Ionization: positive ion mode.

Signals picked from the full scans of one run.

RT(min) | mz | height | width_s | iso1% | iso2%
18.03 | 246.379 | 7.1e0 | 4 | - | -
18.03 | 353.314 | 6.1e0 | 5 | - | -
18.04 | 480.733 | 3.7e1 | 7 | - | -
18.04 | 146.978 | 2.0e1 | 6 | - | -
18.04 | 117.957 | 1.6e1 | 5 | - | -
18.04 | 137.984 | 1.6e1 | 5 | - | -
18.04 | 264.885 | 1.1e1 | 3 | - | -
18.04 | 178.993 | 7.1e0 | 4 | - | -
18.05 | 512.822 | 2.9e1 | 4 | - | -
18.05 | 140.994 | 1.7e1 | 6 | - | -
18.05 | 271.901 | 1.5e1 | 8 | - | -
18.05 | 144.984 | 2.2e1 | 7 | - | -
18.05 | 109.024 | 1.3e1 | 6 | - | -
18.05 | 134.472 | 5.2e0 | 5 | - | -
18.06 | 509.732 | 3.0e1 | 8 | - | -
18.06 | 131.974 | 2.6e1 | 8 | - | -
18.06 | 108.962 | 1.0e1 | 7 | - | -
18.06 | 100.010 | 7.1e0 | 5 | - | -
18.06 | 412.763 | 5.1e0 | 7 | - | -
18.07 | 100.514 | 1.8e1 | 5 | - | -
18.07 | 213.891 | 1.5e1 | 5 | - | -
18.07 | 245.876 | 8.1e0 | 5 | - | -
18.08 | 318.801 | 3.5e1 | 7 | - | -
18.08 | 183.990 | 2.3e1 | 5 | - | -
18.08 | 124.959 | 8.1e0 | 3 | - | -
18.08 | 130.016 | 7.1e0 | 4 | - | -
18.09 | 256.892 | 2.4e1 | 6 | - | -
18.09 | 103.965 | 1.2e1 | 3 | - | -
18.09 | 148.467 | 7.1e0 | 5 | - | -
18.10 | 276.332 | 6.1e0 | 7 | - | -
18.10 | 165.448 | 6.1e0 | 5 | - | -
18.10 | 133.932 | 5.1e0 | 5 | - | -
18.11 | 259.898 | 4.5e1 | 2 | - | -
18.11 | 244.877 | 2.7e1 | 4 | - | -
18.11 | 480.725 | 2.4e1 | 6 | - | -
18.11 | 185.924 | 1.4e1 | 2 | - | -
18.11 | 566.695 | 7.1e0 | 3 | - | -
18.11 | 143.962 | 4.6e1 | 11 | - | -
18.11 | 115.972 | 4.4e1 | 16 | - | -
18.11 | 217.859 | 1.2e1 | 4 | - | -
18.11 | 494.819 | 8.1e0 | 5 | - | -
18.13 | 305.898 | 1.9e1 | 4 | - | -
18.13 | 100.510 | 1.6e1 | 16 | - | -
18.13 | 235.876 | 9.1e0 | 6 | - | -
18.13 | 153.954 | 8.1e0 | 5 | - | -
18.14 | 512.832 | 2.1e1 | 4 | - | -
18.14 | 126.971 | 1.7e1 | 6 | - | -
18.14 | 136.461 | 1.0e1 | 10 | - | -
18.15 | 117.940 | 2.2e1 | 4 | - | -
18.15 | 176.974 | 7.1e0 | 4 | - | -
18.16 | 131.936 | 1.5e1 | 7 | - | -
18.16 | 411.781 | 5.1e0 | 3 | - | -
18.16 | 363.791 | 4.5e1 | 4 | - | -
18.16 | 112.963 | 2.8e1 | 11 | - | -
18.16 | 193.926 | 1.5e1 | 4 | - | -
18.16 | 264.885 | 1.0e1 | 3 | - | -
18.16 | 130.011 | 7.1e0 | 3 | - | -
18.17 | 247.870 | 1.8e1 | 8 | - | -
18.18 | 263.873 | 4.1e1 | 13 | - | -
18.18 | 453.796 | 2.5e1 | 4 | - | -
18.18 | 103.963 | 5.1e0 | 3 | - | -
18.19 | 100.011 | 8.1e0 | 6 | - | -
18.19 | 581.661 | 7.5e0 | 4 | - | -
18.19 | 138.969 | 6.1e0 | 4 | - | -
18.20 | 143.964 | 4.6e1 | 10 | - | -
18.20 | 244.872 | 2.5e1 | 4 | - | -
18.20 | 185.921 | 5.1e0 | 5 | - | -
18.21 | 363.799 | 4.5e1 | 7 | - | -
18.21 | 408.790 | 3.7e1 | 4 | - | -
18.21 | 111.519 | 5.1e0 | 8 | - | -
18.22 | 114.968 | 4.7e1 | 11 | - | -
18.22 | 156.970 | 1.6e1 | 3 | - | -
18.22 | 165.982 | 5.4e0 | 4 | - | -
18.23 | 241.883 | 2.3e1 | 5 | - | -
18.23 | 135.950 | 7.1e0 | 5 | - | -
18.24 | 481.742 | 7.1e0 | 6 | - | -
18.25 | 248.878 | 8.1e0 | 4 | - | -
18.25 | 185.921 | 5.1e0 | 5 | - | -
18.26 | 131.932 | 7.1e0 | 4 | - | -
18.26 | 138.999 | 7.1e0 | 5 | - | -
18.27 | 156.967 | 2.3e1 | 4 | - | -
18.27 | 406.799 | 7.1e0 | 5 | - | -
18.27 | 153.955 | 6.1e0 | 4 | - | -
18.27 | 103.953 | 5.1e0 | 9 | - | -
18.27 | 112.020 | 1.2e1 | 6 | - | -
18.27 | 410.800 | 8.1e0 | 3 | - | -
18.28 | 118.944 | 1.0e1 | 3 | - | -
18.28 | 187.964 | 6.1e0 | 5 | - | -
18.29 | 131.975 | 1.2e1 | 3 | - | -
18.30 | 241.893 | 1.5e1 | 5 | - | -
18.30 | 218.877 | 6.1e0 | 6 | - | -
18.31 | 129.951 | 6.1e0 | 5 | - | -
18.31 | 299.887 | 5.8e0 | 7 | - | -
18.33 | 111.025 | 1.8e1 | 4 | - | -
18.33 | 201.011 | 8.1e0 | 4 | - | -
18.34 | 143.963 | 4.1e1 | 28 | - | -
18.35 | 303.893 | 2.2e1 | 3 | - | -
18.35 | 363.789 | 1.5e1 | 8 | - | -
18.35 | 107.957 | 9.1e0 | 5 | - | -
18.36 | 259.897 | 1.7e1 | 4 | - | -
18.37 | 151.951 | 7.1e0 | 6 | - | -
18.38 | 118.947 | 1.8e1 | 7 | - | -
18.38 | 408.792 | 2.6e1 | 5 | - | -
18.38 | 156.970 | 1.4e1 | 5 | - | -
18.39 | 176.977 | 5.7e0 | 13 | - | -
18.40 | 139.966 | 4.0e1 | 6 | - | -
18.40 | 114.972 | 2.9e1 | 5 | - | -
18.40 | 193.930 | 1.4e1 | 4 | - | -
18.40 | 100.933 | 9.5e0 | 11 | - | -
18.40 | 261.879 | 7.3e0 | 6 | - | -
18.40 | 129.955 | 5.1e0 | 3 | - | -
18.41 | 155.001 | 2.2e1 | 7 | - | -
18.43 | 145.935 | 3.4e1 | 10 | - | -
18.44 | 117.940 | 2.4e1 | 11 | - | -
18.44 | 137.967 | 7.2e0 | 3 | - | -
18.44 | 195.915 | 5.8e0 | 5 | - | -
18.44 | 112.021 | 5.1e0 | 3 | - | -
18.44 | 184.987 | 1.6e1 | 5 | - | -
18.44 | 145.969 | 8.1e0 | 7 | - | -
18.46 | 182.979 | 3.8e1 | 10 | - | -
18.47 | 193.926 | 1.6e1 | 4 | - | -
18.47 | 100.511 | 5.1e0 | 4 | - | -
18.47 | 305.908 | 5.1e0 | 3 | - | -
18.48 | 246.868 | 3.5e1 | 13 | - | -
18.49 | 135.946 | 1.8e1 | 5 | - | -
18.49 | 100.507 | 8.9e0 | 4 | - | -
18.49 | 275.895 | 7.9e0 | 4 | - | -
18.49 | 420.785 | 7.1e0 | 3 | - | -
18.49 | 102.094 | 6.1e0 | 5 | - | -
18.49 | 111.972 | 1.5e1 | 3 | - | -
18.50 | 143.966 | 2.8e1 | 5 | - | -
18.50 | 163.942 | 1.1e1 | 8 | - | -
18.51 | 140.999 | 1.1e1 | 9 | - | -
18.52 | 125.971 | 9.1e0 | 3 | - | -
18.53 | 262.866 | 1.2e1 | 4 | - | -
18.54 | 107.953 | 1.1e1 | 9 | - | -
18.54 | 155.982 | 7.1e0 | 4 | - | -
18.54 | 159.972 | 2.7e1 | 6 | - | -
18.54 | 217.862 | 5.1e0 | 6 | - | -
18.55 | 101.965 | 8.1e0 | 4 | - | -
18.56 | 260.873 | 6.1e0 | 4 | - | -
18.56 | 265.876 | 5.1e0 | 3 | - | -
18.57 | 146.939 | 2.0e1 | 8 | - | -
18.60 | 117.938 | 2.8e1 | 16 | - | -
18.60 | 103.957 | 5.1e0 | 5 | - | -
18.63 | 139.969 | 3.3e1 | 4 | - | -
18.64 | 100.934 | 1.1e1 | 6 | - | -
18.65 | 114.964 | 1.2e1 | 4 | - | -
18.65 | 138.972 | 5.1e0 | 8 | - | -
18.67 | 118.947 | 3.8e1 | 18 | - | -
18.67 | 156.971 | 1.0e1 | 6 | - | -
18.67 | 100.513 | 5.1e0 | 3 | - | -
18.68 | 145.928 | 2.2e1 | 3 | - | -
18.68 | 217.861 | 8.1e0 | 6 | - | -
18.69 | 135.946 | 2.3e1 | 3 | - | -
18.69 | 115.972 | 9.0e0 | 10 | - | -
18.70 | 107.955 | 1.8e1 | 11 | - | -
18.70 | 159.967 | 1.7e1 | 4 | - | -
18.71 | 128.954 | 4.6e1 | 27 | - | -
18.71 | 102.094 | 5.1e0 | 4 | - | -
18.72 | 138.972 | 5.1e0 | 8 | - | -
18.73 | 149.958 | 7.1e0 | 5 | - | -
18.73 | 287.892 | 5.1e0 | 6 | - | -
18.74 | 114.971 | 1.6e1 | 6 | - | -
18.75 | 140.960 | 7.1e0 | 5 | - | -
18.76 | 142.965 | 3.7e1 | 13 | - | -
18.77 | 101.968 | 8.1e0 | 3 | - | -
18.80 | 137.967 | 5.1e0 | 5 | - | -
18.81 | 135.951 | 2.3e1 | 4 | - | -
18.81 | 126.953 | 5.3e0 | 5 | - | -
18.82 | 408.800 | 1.6e1 | 3 | - | -
18.84 | 146.942 | 2.0e1 | 4 | - | -
18.85 | 118.945 | 3.9e1 | 16 | - | -
18.86 | 143.962 | 2.6e1 | 4 | - | -
18.86 | 142.962 | 2.3e1 | 6 | - | -
18.87 | 114.976 | 9.1e0 | 6 | - | -
18.87 | 195.912 | 8.1e0 | 6 | - | -
18.87 | 163.945 | 1.2e1 | 11 | - | -
18.89 | 100.934 | 1.3e1 | 8 | - | -
18.91 | 107.954 | 1.2e1 | 6 | - | -
18.93 | 149.959 | 6.6e0 | 4 | - | -
18.93 | 144.954 | 6.1e0 | 5 | - | -
18.93 | 159.972 | 1.5e1 | 6 | - | -
18.93 | 102.094 | 9.1e0 | 7 | - | -
18.95 | 130.971 | 4.1e1 | 10 | - | -
18.95 | 186.960 | 2.9e1 | 4 | - | -
18.95 | 117.942 | 2.6e1 | 4 | - | -
18.97 | 139.969 | 2.4e1 | 7 | - | -
18.97 | 140.993 | 1.0e1 | 5 | - | -
18.98 | 142.964 | 2.2e1 | 5 | - | -
18.98 | 143.964 | 3.4e1 | 13 | - | -
18.99 | 107.954 | 1.5e1 | 7 | - | -
19.00 | 139.973 | 1.6e1 | 9 | - | -
19.04 | 186.961 | 2.6e1 | 5 | - | -
19.04 | 241.890 | 7.7e0 | 5 | - | -
19.05 | 258.890 | 2.0e1 | 4 | - | -
19.06 | 142.965 | 1.8e1 | 6 | - | -
19.08 | 100.941 | 1.1e1 | 6 | - | -
19.09 | 156.967 | 7.1e0 | 6 | - | -
19.10 | 258.896 | 1.8e1 | 5 | - | -
